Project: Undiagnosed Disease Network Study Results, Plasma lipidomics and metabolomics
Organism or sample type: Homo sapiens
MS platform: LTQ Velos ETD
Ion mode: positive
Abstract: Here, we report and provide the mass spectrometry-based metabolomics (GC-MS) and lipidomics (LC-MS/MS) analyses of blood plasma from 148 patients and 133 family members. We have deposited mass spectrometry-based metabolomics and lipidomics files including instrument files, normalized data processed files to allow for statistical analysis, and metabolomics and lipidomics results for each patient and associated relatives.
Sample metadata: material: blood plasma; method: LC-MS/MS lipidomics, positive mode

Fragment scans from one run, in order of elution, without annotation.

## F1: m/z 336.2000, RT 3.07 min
(97.0647;100),
(99.0441;65),
(101.0597;80),
(111.0811;35),
(115.0752;55),
(123.0811;65),
(131.0701;53),
(179.1083;44),
(191.7883;38),
(203.1346;46),
(248.8308;36),
(289.7761;46),
(318.1788;51),
(318.2108;58)

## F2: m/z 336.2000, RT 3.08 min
(94.0481;4),
(99.1323;13),
(101.1199;11),
(115.1159;18),
(121.1448;8),
(123.1001;13),
(131.1282;20),
(132.1653;4),
(137.1641;6),
(155.1092;9),
(206.2204;5),
(219.2162;4),
(225.0935;4),
(248.3027;4),
(262.2378;5),
(266.2590;4),
(273.2842;5),
(276.2853;13),
(277.2039;20),
(278.3008;7),
(285.3260;6),
(291.1281;4),
(294.2644;8),
(300.2594;12),
(301.2079;4),
(308.2033;4),
(318.3199;100),
(319.1967;53)

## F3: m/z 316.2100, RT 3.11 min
(102.1280;4),
(146.1412;3),
(159.0850;3),
(176.1402;15),
(184.2301;7),
(216.1035;100),
(239.0418;4),
(253.2112;2),
(256.2164;3),
(260.1593;7),
(271.3029;2),
(281.1270;5),
(298.2909;7),
(299.1700;29)

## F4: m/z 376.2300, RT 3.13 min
(97.1085;11),
(99.0483;37),
(109.1233;7),
(111.0151;6),
(113.0175;10),
(115.1114;9),
(123.0365;9),
(125.1248;4),
(127.0303;8),
(141.1185;7),
(155.0950;3),
(157.0188;47),
(169.1879;13),
(171.0975;7),
(181.0560;3),
(183.1729;4),
(209.0959;4),
(229.1086;5),
(246.1768;5),
(299.1808;7),
(301.0585;5),
(313.0386;8),
(316.2857;5),
(331.1618;6),
(341.0659;50),
(344.2741;3),
(358.3387;24),
(359.1760;100)

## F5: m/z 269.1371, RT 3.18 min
(109.0304;6),
(123.1297;18),
(125.1061;2),
(127.1452;4),
(137.0594;5),
(139.1615;3),
(149.1153;2),
(153.1794;3),
(163.1844;3),
(165.1074;5),
(167.1292;4),
(169.1155;10),
(179.2267;2),
(181.0743;11),
(183.0953;3),
(191.2075;7),
(195.0810;6),
(205.1886;4),
(207.1591;2),
(209.0775;20),
(211.1401;10),
(223.1245;15),
(227.1032;6),
(233.1613;19),
(237.0984;9),
(241.1280;4),
(251.1304;100),
(252.2427;6)

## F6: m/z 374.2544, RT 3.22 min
(113.0600;36),
(146.1181;73),
(374.2549;100)

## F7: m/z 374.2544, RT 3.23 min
(86.0924;24),
(113.0318;10),
(146.0659;43),
(297.2689;1),
(302.3255;1),
(311.1783;1),
(329.2335;1),
(339.0983;2),
(356.2249;2),
(357.2366;12),
(374.2557;100)

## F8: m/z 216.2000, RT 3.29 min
(100.1186;100),
(104.0032;7),
(119.1207;2),
(155.0610;2),
(156.1736;7),
(157.0989;4),
(158.0829;5),
(160.1685;3),
(170.1086;9),
(171.1811;5),
(172.2130;2),
(173.1278;6),
(174.1421;3),
(175.1066;7),
(184.2127;4),
(188.1185;6),
(198.1528;100),
(199.1502;85)

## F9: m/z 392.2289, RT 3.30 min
(97.1229;21),
(99.0478;29),
(101.0756;10),
(109.1133;9),
(111.1424;11),
(112.9877;31),
(115.1452;12),
(123.0340;14),
(127.0802;7),
(141.1479;7),
(148.9906;10),
(156.9489;25),
(169.2092;9),
(171.0977;8),
(261.2416;6),
(262.1549;7),
(279.1870;7),
(280.1610;8),
(304.2343;7),
(329.2729;11),
(332.2471;6),
(341.2575;13),
(347.2428;7),
(348.2273;7),
(357.1615;37),
(373.2985;11),
(374.3262;57),
(375.1684;100)

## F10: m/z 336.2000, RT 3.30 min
(97.0649;7),
(99.0443;6),
(113.0601;8),
(169.2040;6),
(194.8791;5),
(222.1500;6),
(234.9470;5),
(237.1160;5),
(248.1327;6),
(276.1315;7),
(318.1718;6),
(318.2121;10),
(318.2357;10),
(336.1996;100)

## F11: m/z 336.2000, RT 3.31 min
(97.0906;10),
(99.0971;8),
(101.1228;10),
(111.1251;7),
(113.1266;11),
(115.1276;12),
(123.0978;14),
(131.0895;11),
(137.0877;6),
(169.0905;7),
(171.0693;7),
(185.1488;6),
(204.1954;8),
(222.0467;6),
(236.1338;5),
(248.2274;12),
(273.1830;9),
(274.3248;7),
(276.2977;11),
(278.2601;12),
(285.2037;5),
(290.2424;6),
(294.3082;11),
(300.2398;13),
(301.2164;15),
(317.2307;8),
(318.2609;100),
(319.1203;58)

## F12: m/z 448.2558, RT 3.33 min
(97.0426;13),
(99.1308;14),
(101.0290;6),
(109.0430;12),
(111.0662;7),
(113.1196;12),
(115.0287;18),
(123.0477;13),
(125.0294;8),
(141.1024;9),
(157.0295;16),
(165.1180;7),
(169.1003;26),
(171.1427;6),
(204.0835;7),
(243.1010;7),
(301.1608;5),
(318.0916;30),
(371.1946;10),
(381.2673;10),
(385.1707;16),
(388.3065;6),
(403.2104;10),
(412.2643;5),
(413.1748;33),
(429.4213;11),
(430.4404;37),
(431.2098;100)

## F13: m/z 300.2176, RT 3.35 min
(86.1194;100),
(146.1658;5),
(241.0539;2),
(269.3053;2),
(282.2088;10),
(283.1399;21)

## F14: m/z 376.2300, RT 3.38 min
(97.0695;9),
(99.0600;27),
(101.1042;5),
(109.1128;4),
(111.1097;8),
(113.0628;10),
(115.0783;5),
(123.1309;5),
(127.0921;4),
(141.1241;6),
(157.0470;47),
(169.1593;6),
(171.0712;4),
(183.1835;3),
(209.1040;7),
(213.1885;3),
(246.2979;7),
(271.0285;3),
(288.2249;4),
(299.1700;8),
(313.1293;7),
(317.0701;5),
(325.3289;4),
(331.2635;6),
(340.1523;3),
(341.1989;44),
(358.2348;25),
(359.1934;100)

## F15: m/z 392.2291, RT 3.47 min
(97.1194;17),
(98.9683;28),
(101.0840;9),
(109.0809;6),
(113.0745;22),
(115.0151;15),
(123.0864;13),
(125.0295;6),
(127.1100;9),
(141.0618;12),
(149.0661;10),
(157.0981;28),
(167.2162;6),
(169.0558;9),
(171.1685;12),
(179.1509;6),
(262.1421;8),
(280.1761;7),
(315.1266;7),
(329.1959;12),
(332.2896;9),
(341.2519;11),
(347.2624;11),
(357.0854;52),
(373.3712;10),
(374.3023;72),
(375.2375;100),
(392.2257;35)

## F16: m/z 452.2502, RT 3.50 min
(95.1177;8),
(99.0239;38),
(111.0408;16),
(113.0959;40),
(115.0495;12),
(123.0451;27),
(141.1064;12),
(157.0656;21),
(265.1570;9),
(322.1935;18),
(363.1798;9),
(387.1471;17),
(388.2007;53),
(389.3158;11),
(391.2113;9),
(392.1517;13),
(393.3068;11),
(394.2991;11),
(395.1159;50),
(396.1859;72),
(406.2673;8),
(407.3156;16),
(416.3100;14),
(417.2540;8),
(418.3125;10),
(433.2446;49),
(434.2171;100),
(435.3046;43)

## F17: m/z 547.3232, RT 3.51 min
(209.1313;6),
(269.0357;6),
(347.2849;7),
(357.1483;10),
(359.3166;7),
(371.1724;6),
(374.3261;6),
(403.2553;7),
(416.5128;6),
(417.2941;60),
(418.3655;11),
(447.2140;6),
(449.1983;18),
(459.4677;10),
(470.3703;7),
(471.4011;6),
(473.3682;10),
(483.4509;6),
(487.2741;25),
(489.3331;15),
(500.4817;6),
(503.3651;11),
(511.4405;10),
(512.3201;17),
(515.5491;11),
(528.8324;44),
(529.4701;100),
(530.3368;93)

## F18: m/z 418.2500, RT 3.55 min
(95.1068;3),
(99.0586;12),
(109.1415;3),
(111.0978;5),
(113.0536;10),
(123.1568;4),
(125.1082;3),
(141.1464;5),
(153.1402;3),
(157.1567;10),
(165.1554;3),
(169.0555;7),
(181.1239;3),
(213.0686;3),
(227.1666;3),
(296.2778;4),
(297.2509;11),
(327.1914;3),
(341.1855;13),
(343.2310;5),
(355.2806;10),
(358.2955;3),
(367.1879;3),
(373.2874;12),
(383.1423;31),
(387.2189;3),
(400.4815;29),
(401.2173;100)

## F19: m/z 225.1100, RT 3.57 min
(54.9955;39),
(81.0813;60),
(97.0807;8),
(99.0885;20),
(107.0843;5),
(111.1381;6),
(121.0123;4),
(123.0599;10),
(125.1460;7),
(129.0726;2),
(135.1086;3),
(137.0842;9),
(143.1195;2),
(149.1857;4),
(151.0853;9),
(153.0797;64),
(155.1246;3),
(165.0779;25),
(167.1127;8),
(169.0995;4),
(179.1054;32),
(183.1060;15),
(183.9829;3),
(189.2335;16),
(193.1868;6),
(197.1075;9),
(207.0783;100),
(208.1296;6)

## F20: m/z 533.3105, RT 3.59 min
(255.1944;11),
(273.1363;7),
(276.2252;7),
(329.2475;9),
(343.2114;11),
(360.2488;8),
(402.3491;8),
(403.2364;26),
(413.2562;8),
(428.3175;6),
(431.3175;7),
(435.2487;10),
(443.0885;6),
(445.2958;18),
(457.2759;6),
(459.4272;7),
(469.4272;16),
(470.4355;11),
(473.2951;31),
(475.3230;16),
(487.4647;17),
(488.4110;8),
(497.3075;17),
(498.2690;31),
(501.3687;14),
(515.2722;100),
(516.3548;70),
(524.8799;41)

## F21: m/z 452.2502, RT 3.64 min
(97.0346;21),
(99.0720;38),
(101.1271;16),
(109.1449;11),
(111.0644;22),
(113.0619;38),
(115.0907;11),
(123.1178;19),
(127.1169;10),
(137.1348;9),
(141.1512;8),
(157.0513;23),
(169.1098;7),
(238.1656;7),
(322.3350;13),
(337.3076;7),
(363.3376;7),
(387.3929;13),
(388.2324;54),
(392.3800;24),
(394.2561;9),
(395.2541;26),
(396.1289;68),
(417.3399;10),
(418.3379;15),
(433.3264;47),
(434.3308;100),
(435.3210;42)

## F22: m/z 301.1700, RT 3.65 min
(91.9966;23),
(123.0411;27),
(240.2326;100),
(294.2986;22)

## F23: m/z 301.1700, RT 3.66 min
(127.0841;7),
(153.1259;8),
(155.1206;9),
(157.1085;9),
(165.2090;8),
(183.1046;9),
(185.0849;6),
(193.1984;7),
(194.9984;11),
(197.1164;6),
(201.1398;10),
(211.1953;6),
(213.2037;19),
(215.1327;13),
(227.2601;9),
(239.2977;8),
(240.2592;57),
(241.2260;21),
(243.2258;21),
(245.1598;6),
(255.2571;42),
(256.1697;14),
(259.1293;17),
(265.3152;13),
(273.1478;22),
(282.2090;6),
(283.2557;100),
(284.1977;54)

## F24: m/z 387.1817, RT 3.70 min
(97.1167;4),
(105.0409;100),
(109.0540;2),
(119.0110;7),
(127.0062;15),
(137.0786;4),
(144.9892;4),
(195.1250;2),
(203.1251;2),
(233.0597;5),
(245.0928;3),
(255.0927;9),
(263.0416;15),
(265.1815;10),
(281.0722;44),
(281.7918;3),
(283.1371;2),
(327.2062;3),
(331.1536;10),
(341.2375;6),
(342.2940;3),
(351.1685;4),
(355.1769;2),
(369.1079;26),
(370.1791;9)

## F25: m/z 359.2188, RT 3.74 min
(149.1217;6),
(151.0455;7),
(169.1360;16),
(185.1423;9),
(197.1277;14),
(199.1508;11),
(227.2323;8),
(229.1077;12),
(231.2346;11),
(243.0512;8),
(245.1260;7),
(253.2252;9),
(255.0934;17),
(261.0742;6),
(271.0588;13),
(295.2919;7),
(299.0595;16),
(300.2938;6),
(301.3723;8),
(303.3794;10),
(313.2218;14),
(314.3071;13),
(323.2527;11),
(324.2898;10),
(327.2898;9),
(331.2944;13),
(341.2582;100),
(342.2072;62)

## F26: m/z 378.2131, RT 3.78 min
(97.0939;50),
(99.0685;63),
(101.1307;19),
(109.1223;9),
(111.0890;32),
(113.0352;43),
(115.0752;36),
(123.0277;29),
(124.0723;7),
(125.1238;16),
(139.0100;11),
(141.1408;22),
(143.1423;6),
(157.1371;47),
(159.1075;7),
(169.1469;6),
(171.2081;6),
(173.1386;9),
(203.2410;7),
(315.2991;9),
(318.1486;14),
(319.1632;7),
(327.0056;8),
(333.3434;6),
(342.3470;15),
(343.2162;28),
(360.2167;100),
(361.2260;87)

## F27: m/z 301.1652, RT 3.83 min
(101.1046;5),
(111.1520;4),
(123.0837;13),
(137.0240;6),
(141.1478;6),
(152.9957;7),
(155.1779;8),
(167.1396;9),
(169.0088;5),
(181.1437;13),
(195.2278;8),
(196.9629;7),
(219.9467;5),
(225.1313;10),
(227.1353;4),
(231.2579;8),
(237.1404;9),
(238.2505;9),
(240.2700;38),
(241.1237;36),
(243.1042;9),
(255.3169;23),
(259.2463;27),
(265.2084;8),
(271.2787;7),
(272.2701;7),
(283.2426;100),
(284.1623;41)

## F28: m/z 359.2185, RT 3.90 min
(113.1398;7),
(123.1625;5),
(139.1730;5),
(163.1720;5),
(171.1088;5),
(199.1258;9),
(203.1148;6),
(227.0766;7),
(231.1710;7),
(243.2427;5),
(255.2157;6),
(257.1152;5),
(259.3169;5),
(271.1853;16),
(283.2659;6),
(285.2879;6),
(295.3487;8),
(296.3039;11),
(297.2208;5),
(299.0969;22),
(301.3059;7),
(313.2773;20),
(314.2972;27),
(315.3622;8),
(317.1725;10),
(323.2250;11),
(341.1866;100),
(342.3042;58)

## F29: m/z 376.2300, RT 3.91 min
(97.0809;11),
(99.0108;36),
(101.0600;5),
(109.0392;4),
(111.0592;10),
(113.0739;11),
(115.0598;7),
(123.0600;8),
(125.0632;4),
(127.0456;5),
(141.0247;6),
(155.1015;4),
(157.0425;50),
(169.1143;11),
(171.2068;4),
(181.0630;5),
(213.2219;3),
(215.1992;5),
(246.1269;4),
(299.1094;7),
(313.2430;5),
(316.2455;7),
(321.0344;5),
(331.2363;9),
(341.1116;47),
(357.2541;5),
(358.3469;27),
(359.1784;100)

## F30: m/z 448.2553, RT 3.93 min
(97.0049;14),
(99.0358;12),
(109.0540;13),
(111.1025;8),
(113.0458;14),
(115.0601;14),
(123.0585;17),
(125.0333;7),
(139.0482;8),
(141.0539;11),
(153.1386;8),
(157.0440;14),
(169.1659;24),
(187.1016;7),
(204.1134;9),
(301.1638;7),
(318.0984;39),
(371.1719;12),
(381.3356;8),
(385.0905;15),
(388.3288;7),
(392.1115;34),
(402.2091;7),
(403.2717;16),
(413.2068;37),
(429.4008;17),
(430.3339;46),
(431.2227;100)

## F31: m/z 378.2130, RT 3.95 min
(99.0420;62),
(101.1305;17),
(113.0484;38),
(115.1100;37),
(121.1650;10),
(123.0760;30),
(125.1368;8),
(137.0986;7),
(141.1705;18),
(142.0593;10),
(152.9943;8),
(155.1761;9),
(157.1212;41),
(159.1484;11),
(171.1316;10),
(191.1840;9),
(231.2601;13),
(248.2336;21),
(251.1995;7),
(264.2052;7),
(315.1985;8),
(318.2658;11),
(320.1630;7),
(335.1111;8),
(343.2570;31),
(359.3300;9),
(360.2079;51),
(361.2283;100)

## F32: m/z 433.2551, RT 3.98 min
(99.0305;16),
(109.0653;9),
(111.0968;8),
(113.0580;13),
(115.0633;8),
(123.0081;15),
(127.0900;5),
(137.0734;8),
(139.1626;6),
(141.0529;9),
(153.0968;5),
(157.1099;16),
(169.1175;10),
(215.0517;7),
(304.1937;9),
(321.0432;10),
(357.2097;6),
(371.0741;12),
(374.2542;8),
(377.1218;18),
(378.1526;16),
(383.2498;9),
(389.2495;10),
(398.3098;19),
(399.1649;32),
(415.3839;21),
(416.3951;64),
(417.2383;100)

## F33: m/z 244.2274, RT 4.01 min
(85.9635;5),
(87.0938;18),
(100.0830;100),
(104.0871;6),
(167.1844;6),
(209.1924;3),
(226.2005;78),
(227.1765;33)

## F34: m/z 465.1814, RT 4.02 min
(331.2028;4),
(377.1554;3),
(387.1802;61),
(405.2733;2),
(409.1231;78),
(409.7378;2),
(433.1851;100),
(447.3125;7)

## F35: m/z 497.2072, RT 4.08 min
(197.0493;13),
(301.1591;2),
(401.2057;44),
(419.2372;100),
(440.2105;2),
(441.1443;4),
(447.1773;23),
(465.1719;55),
(465.7955;2),
(479.2160;29)

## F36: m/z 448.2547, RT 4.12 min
(97.0677;10),
(99.0059;11),
(101.1056;5),
(109.1402;8),
(111.0301;7),
(113.0286;11),
(115.1186;10),
(123.1182;10),
(125.0778;5),
(141.0336;7),
(157.0609;11),
(169.0844;20),
(204.1622;7),
(229.0670;5),
(318.2021;23),
(371.2890;10),
(381.2728;5),
(385.3498;5),
(391.3461;12),
(392.1542;100),
(397.2910;5),
(403.3459;7),
(412.4698;6),
(413.3072;21),
(429.3296;11),
(430.3190;24),
(431.2334;77),
(448.2585;18)

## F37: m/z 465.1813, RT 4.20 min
(331.2597;4),
(377.0677;3),
(387.1493;65),
(408.2432;2),
(409.1539;74),
(433.1372;100),
(433.8190;3)

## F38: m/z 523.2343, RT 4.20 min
(123.0750;3),
(263.2513;4),
(279.1422;5),
(293.0892;6),
(309.1780;6),
(311.3529;5),
(319.1704;7),
(323.1877;4),
(333.2576;3),
(335.2409;3),
(337.2713;5),
(339.2108;6),
(349.3909;6),
(377.1819;7),
(393.2776;15),
(395.1908;4),
(409.4031;9),
(421.3067;3),
(435.2145;8),
(447.4455;8),
(449.2917;4),
(463.2377;18),
(465.1822;100),
(476.5625;3),
(479.3075;6),
(487.3894;4),
(504.5593;10),
(505.3163;19)

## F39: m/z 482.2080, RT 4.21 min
(123.1163;2),
(351.2708;3),
(352.2181;3),
(381.2708;2),
(393.1189;3),
(419.2352;3),
(421.1629;5),
(422.2478;4),
(423.3027;2),
(424.3440;2),
(446.2419;2),
(463.3249;7),
(464.4259;22),
(465.2090;100)

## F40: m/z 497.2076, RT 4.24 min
(197.0681;13),
(301.1577;3),
(401.2575;42),
(409.1548;2),
(419.2253;100),
(440.1761;6),
(441.1305;6),
(447.1881;22),
(465.2210;56),
(479.2197;27)

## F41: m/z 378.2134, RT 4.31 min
(95.1199;10),
(97.0772;40),
(99.0443;60),
(109.1277;10),
(113.0928;29),
(115.1524;36),
(117.0195;12),
(121.1191;11),
(123.1429;29),
(125.0879;10),
(141.1626;19),
(142.0949;10),
(147.0735;9),
(155.1095;9),
(157.1116;33),
(159.2006;10),
(230.9866;11),
(248.2083;36),
(311.2182;11),
(318.1063;26),
(321.0731;28),
(322.0741;59),
(332.2774;11),
(333.1553;12),
(343.1684;23),
(348.1514;15),
(360.2654;79),
(361.2516;100)

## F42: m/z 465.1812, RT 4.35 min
(331.1978;4),
(377.1068;3),
(387.1958;63),
(409.1133;76),
(433.1620;100),
(433.8789;3)

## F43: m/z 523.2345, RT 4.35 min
(179.2010;2),
(191.2425;2),
(223.2324;2),
(250.9845;3),
(277.0057;5),
(279.2512;4),
(293.2060;4),
(305.2782;2),
(307.1994;3),
(347.3021;2),
(353.2266;2),
(377.2245;2),
(391.0345;2),
(393.1909;5),
(405.2097;2),
(407.2158;5),
(409.1460;3),
(423.2739;4),
(434.8486;3),
(447.4696;4),
(463.3611;6),
(465.1847;100),
(487.1467;3),
(504.4651;6),
(505.2968;18)

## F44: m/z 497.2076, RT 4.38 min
(197.0455;14),
(301.1897;3),
(401.2135;45),
(419.2262;100),
(440.1624;7),
(441.1689;7),
(447.1768;22),
(465.2174;55),
(479.2030;26)

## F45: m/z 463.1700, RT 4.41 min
(275.0090;10),
(351.0406;17),
(407.1031;100),
(463.1657;29)

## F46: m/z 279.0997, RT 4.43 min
(95.0854;3),
(107.0863;2),
(109.1018;3),
(111.0443;2),
(111.0789;1),
(119.0859;1),
(121.1016;3),
(123.0808;3),
(123.1176;1),
(135.0808;2),
(135.1173;2),
(137.0965;4),
(139.1108;1),
(142.1478;1),
(151.0766;1),
(151.1120;2),
(159.1175;2),
(163.1123;2),
(186.8136;1),
(191.1054;2),
(219.1025;1),
(221.1506;1),
(236.8219;1),
(243.2094;1),
(261.1485;3),
(261.1834;2),
(261.2238;3),
(279.1019;100)

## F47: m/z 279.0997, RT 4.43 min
(121.1434;4),
(123.1669;7),
(127.1123;3),
(137.1589;8),
(141.1726;5),
(149.1181;3),
(151.0818;3),
(153.0704;4),
(167.1962;3),
(169.1334;2),
(179.2083;4),
(191.2135;4),
(193.1450;4),
(195.2156;2),
(201.2422;4),
(205.0839;6),
(209.2672;2),
(215.2044;3),
(219.0873;15),
(221.1777;10),
(233.1352;9),
(235.2318;6),
(237.2609;5),
(243.1348;16),
(244.2018;4),
(251.2800;5),
(261.1487;100),
(262.2721;8)

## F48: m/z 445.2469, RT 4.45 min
(112.9581;5),
(239.1455;9),
(313.2111;6),
(314.2651;8),
(315.1819;9),
(324.4011;8),
(325.2936;9),
(327.3447;5),
(329.3468;7),
(333.1017;5),
(341.2050;7),
(344.2667;6),
(357.1484;6),
(363.2864;7),
(368.2343;7),
(371.1883;10),
(381.3768;6),
(385.3015;17),
(387.3908;8),
(399.1400;23),
(401.2056;7),
(403.4446;7),
(409.1726;37),
(410.3087;17),
(427.2026;100),
(428.2109;77),
(429.1257;35),
(436.7311;26)

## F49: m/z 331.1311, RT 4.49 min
(83.0838;10),
(101.0923;4),
(175.0217;68),
(181.0487;6),
(227.0686;9),
(231.0988;38),
(275.0724;100),
(285.2867;2),
(301.2073;2),
(313.1782;9),
(314.2436;2),
(331.1325;34)

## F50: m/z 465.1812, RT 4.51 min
(331.1483;4),
(377.1369;3),
(387.1847;67),
(408.3340;2),
(409.1409;34),
(433.1377;100),
(433.7774;3)

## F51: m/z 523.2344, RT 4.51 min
(235.0593;3),
(279.0076;2),
(320.1444;2),
(321.2533;2),
(391.0575;2),
(423.2095;2),
(435.3287;2),
(447.4832;4),
(463.3015;4),
(465.2751;100),
(504.6577;3),
(505.4629;9),
(523.2408;12)
